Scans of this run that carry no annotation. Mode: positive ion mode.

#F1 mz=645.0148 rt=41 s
abundant, above 30% of base peak at m/z 645.008; 317.185; 542.003; 550.093; 527.739; 442.961; 600.209; 532.907; 165.948; 556.104; 415.179.
less abundant, 5-30% at m/z 458.903; 564.886; 631.058; 622.022; 615.840; 642.905.

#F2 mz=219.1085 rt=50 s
abundant, above 30% of base peak at m/z 219.108; 217.105; 194.949.
less abundant, 5-30% at m/z 145.909; 216.951; 152.964; 177.006; 217.039; 155.077; 175.057; 172.943; 134.956; 140.002; 201.048; 176.935.

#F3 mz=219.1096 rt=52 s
abundant, above 30% of base peak at m/z 219.108; 217.101; 194.946.
less abundant, 5-30% at m/z 212.953; 176.931; 192.956.

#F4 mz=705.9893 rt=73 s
abundant, above 30% of base peak at m/z 644.014.
less abundant, 5-30% at m/z 645.008; 622.019; 615.790; 332.865; 257.191; 603.004; 658.992; 87.090; 487.893; 524.801; 646.027; 580.837; 634.808; 685.981; 298.873; 646.947; 612.801.

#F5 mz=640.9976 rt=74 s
abundant, above 30% of base peak at m/z 640.999; 602.013; 611.728; 259.958; 525.081; 177.043; 413.054; 599.105; 517.186; 518.034; 588.686; 556.471; 636.358.
less abundant, 5-30% at m/z 393.432; 578.704; 260.725; 262.093.

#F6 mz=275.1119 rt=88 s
abundant, above 30% of base peak at m/z 275.111.
less abundant, 5-30% at m/z 250.936; 231.093; 259.118.
low abundance, below 5% at m/z 273.085.

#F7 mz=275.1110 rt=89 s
abundant, above 30% of base peak at m/z 275.111.
less abundant, 5-30% at m/z 152.956; 231.080.
low abundance, below 5% at m/z 230.910; 222.950; 196.956; 213.070; 171.134; 259.115.

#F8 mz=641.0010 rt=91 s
abundant, above 30% of base peak at m/z 125.995; 535.765; 449.156; 622.021; 330.932; 341.241; 542.710; 602.002; 439.015; 242.917; 485.233; 520.616.

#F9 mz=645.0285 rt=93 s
abundant, above 30% of base peak at m/z 490.487; 494.878; 588.888; 643.488; 510.922; 385.925; 462.863; 554.458; 643.064; 639.214.

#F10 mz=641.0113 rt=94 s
abundant, above 30% of base peak at m/z 304.976; 602.036; 641.013; 336.851; 357.001; 401.494; 582.648; 587.483; 355.978; 631.720; 540.842; 560.744; 638.971; 474.808; 365.008; 635.449; 308.886; 343.183.

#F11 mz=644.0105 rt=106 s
abundant, above 30% of base peak at m/z 644.014.
less abundant, 5-30% at m/z 641.527; 213.069; 464.835; 378.993; 109.065; 602.004; 205.041; 624.964.
low abundance, below 5% at m/z 460.800; 386.055; 568.954; 362.018; 623.910; 641.453; 459.240; 507.814; 365.029.

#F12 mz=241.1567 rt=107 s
abundant, above 30% of base peak at m/z 89.060; 90.063; 133.084.
less abundant, 5-30% at m/z 134.090; 241.159; 196.125; 217.000; 151.090; 177.113; 178.992; 195.125; 135.087.
low abundance, below 5% at m/z 199.931.

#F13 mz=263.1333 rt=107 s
abundant, above 30% of base peak at m/z 261.132.
less abundant, 5-30% at m/z 263.136.

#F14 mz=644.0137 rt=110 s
abundant, above 30% of base peak at m/z 644.011.
less abundant, 5-30% at m/z 640.995; 602.025; 342.892; 199.011; 584.477; 642.019; 255.976; 436.876; 514.846; 537.980; 365.870; 473.782; 392.347; 563.089; 637.961; 183.949; 331.212.

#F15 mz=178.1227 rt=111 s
abundant, above 30% of base peak at m/z 178.124.
less abundant, 5-30% at m/z 119.047; 150.014; 166.975; 132.002; 136.972; 127.102; 148.973; 115.005.

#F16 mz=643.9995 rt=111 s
abundant, above 30% of base peak at m/z 644.008.
less abundant, 5-30% at m/z 640.997; 602.031.
low abundance, below 5% at m/z 598.807; 599.971; 339.101; 541.756; 132.986; 234.877; 426.290; 489.810; 619.680; 462.795; 371.967; 378.994; 391.972; 159.007; 479.997.

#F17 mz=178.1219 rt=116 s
abundant, above 30% of base peak at m/z 178.124.
less abundant, 5-30% at m/z 119.049; 138.061; 149.014; 120.055; 132.962; 160.039.
low abundance, below 5% at m/z 136.936.

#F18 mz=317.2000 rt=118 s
abundant, above 30% of base peak at m/z 87.044; 175.097.
less abundant, 5-30% at m/z 263.150; 219.123; 131.072; 176.100.
low abundance, below 5% at m/z 281.161; 304.962; 157.083; 90.999.

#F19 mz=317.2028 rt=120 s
abundant, above 30% of base peak at m/z 87.044; 175.098; 263.149.
less abundant, 5-30% at m/z 264.150; 275.111; 169.119; 245.142; 131.121; 250.027; 303.137; 194.070.
low abundance, below 5% at m/z 149.042; 157.087; 263.070; 298.182; 275.874.

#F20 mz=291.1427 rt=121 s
abundant, above 30% of base peak at m/z 291.143; 259.114.
less abundant, 5-30% at m/z 260.121; 259.072; 250.954; 189.097; 280.918; 129.070; 249.924; 188.917.

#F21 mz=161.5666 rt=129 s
abundant, above 30% of base peak at m/z 139.052; 148.055; 126.046.
less abundant, 5-30% at m/z 119.001; 113.042; 117.040; 149.063; 158.958; 91.023; 149.011; 128.060.

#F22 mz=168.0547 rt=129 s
abundant, above 30% of base peak at m/z 168.053; 139.052.
less abundant, 5-30% at m/z 84.959; 148.055; 124.029; 143.999; 162.970; 125.989; 155.047; 103.955; 126.043.
low abundance, below 5% at m/z 146.041; 163.011; 84.941; 151.093; 133.018.

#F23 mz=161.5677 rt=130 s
abundant, above 30% of base peak at m/z 139.052; 148.055; 126.047.
less abundant, 5-30% at m/z 137.012; 119.002; 148.024; 100.990; 117.042; 111.081; 114.965; 139.982; 157.047; 125.925; 159.043; 127.049; 145.016.

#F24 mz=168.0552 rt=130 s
abundant, above 30% of base peak at m/z 168.056; 139.052.
less abundant, 5-30% at m/z 84.960; 151.099; 125.989; 126.042; 148.059; 155.051; 114.973; 162.009; 100.991.
low abundance, below 5% at m/z 163.000; 117.036; 102.971; 107.048; 133.085.

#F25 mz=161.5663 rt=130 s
abundant, above 30% of base peak at m/z 139.053; 148.057; 113.044; 135.050.
less abundant, 5-30% at m/z 126.050; 146.019; 144.018; 147.045; 140.053; 114.963; 116.974; 100.991; 119.001.

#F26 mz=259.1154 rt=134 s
abundant, above 30% of base peak at m/z 259.117.
less abundant, 5-30% at m/z 255.959; 116.000; 168.980; 123.079; 225.023; 153.092; 196.021.

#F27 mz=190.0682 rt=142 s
abundant, above 30% of base peak at m/z 190.069; 161.065.
less abundant, 5-30% at m/z 139.053; 148.058; 154.066; 177.047; 126.045; 147.106; 157.999; 155.978; 182.081; 115.956; 150.096; 160.183.
low abundance, below 5% at m/z 173.073; 135.049; 127.937.

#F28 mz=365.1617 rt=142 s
abundant, above 30% of base peak at m/z 363.163.
less abundant, 5-30% at m/z 305.158; 365.166.

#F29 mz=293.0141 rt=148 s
abundant, above 30% of base peak at m/z 293.017.
less abundant, 5-30% at m/z 201.052; 209.079; 279.968; 243.957; 134.983; 250.007.
low abundance, below 5% at m/z 172.138.

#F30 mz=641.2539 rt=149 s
abundant, above 30% of base peak at m/z 371.226.
less abundant, 5-30% at m/z 133.087; 372.233; 271.033; 156.012; 177.115; 89.059.
low abundance, below 5% at m/z 371.164.

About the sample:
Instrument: maXis
Study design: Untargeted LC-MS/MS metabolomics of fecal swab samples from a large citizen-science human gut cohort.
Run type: blank
Study: AmericanGut3K dataset
Repository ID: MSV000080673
